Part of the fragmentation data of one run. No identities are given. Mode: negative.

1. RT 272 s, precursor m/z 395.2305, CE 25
112.9851	7
146.9378	27
174.9561	72
190.9285	47
191.9454	16
242.9447	11
367.2344	50
368.9979	6
395.2303	100

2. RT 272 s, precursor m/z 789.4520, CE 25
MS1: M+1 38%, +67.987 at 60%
112.9851	39
186.7866	15
216.0746	20
281.2497	27
349.2386	100
485.1585	23
514.9009	13
585.4840	15
599.9463	14

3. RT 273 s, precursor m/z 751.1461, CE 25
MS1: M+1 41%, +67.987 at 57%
109.9751	19
174.9565	77
184.8396	19
242.9448	35
411.2093	100
479.1987	27

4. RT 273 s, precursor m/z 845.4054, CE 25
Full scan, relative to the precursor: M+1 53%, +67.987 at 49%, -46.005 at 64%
217.9142	41
254.0798	39
257.7774	40
411.2062	86
541.1687	50
777.4188	100

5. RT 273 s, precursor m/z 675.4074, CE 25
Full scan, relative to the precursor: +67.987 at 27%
215.8284	60
241.2060	27
255.1153	100
345.3369	26
422.1334	26

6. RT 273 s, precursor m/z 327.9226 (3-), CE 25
79.4472	8
87.2079	8
146.9375	10
191.9466	100
217.3646	10
282.2524	29
291.9893	11
454.1897	9
722.0596	9

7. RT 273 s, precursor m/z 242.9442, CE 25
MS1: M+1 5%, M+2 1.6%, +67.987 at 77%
146.9608	26
174.9560	100

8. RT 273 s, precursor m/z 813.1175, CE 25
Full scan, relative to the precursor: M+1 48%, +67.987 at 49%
173.9589	30
174.9581	28
304.9160	57
490.5475	35
541.1678	100

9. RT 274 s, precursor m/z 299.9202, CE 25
116.1578	28
183.9147	34
187.9418	100
231.9327	49

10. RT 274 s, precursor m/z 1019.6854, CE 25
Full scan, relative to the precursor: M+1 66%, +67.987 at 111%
86.9777	23
411.2052	30
647.4601	100
973.1232	26

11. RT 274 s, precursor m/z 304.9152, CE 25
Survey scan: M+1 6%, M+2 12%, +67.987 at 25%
146.9607	17
174.9559	100
304.9152	3

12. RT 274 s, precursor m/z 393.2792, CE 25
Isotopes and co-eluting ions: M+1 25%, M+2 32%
89.0237	100
189.0081	54
214.9604	80
278.9194	41
325.1880	67

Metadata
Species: Homo sapiens
Acquired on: ABI Sciex 6600 TripleTOF
Study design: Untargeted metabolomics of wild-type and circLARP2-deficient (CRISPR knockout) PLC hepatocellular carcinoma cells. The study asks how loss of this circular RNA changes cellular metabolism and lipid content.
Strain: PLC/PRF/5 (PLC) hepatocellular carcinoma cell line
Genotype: circLARP2 knockout
Material: Cultured cells
Run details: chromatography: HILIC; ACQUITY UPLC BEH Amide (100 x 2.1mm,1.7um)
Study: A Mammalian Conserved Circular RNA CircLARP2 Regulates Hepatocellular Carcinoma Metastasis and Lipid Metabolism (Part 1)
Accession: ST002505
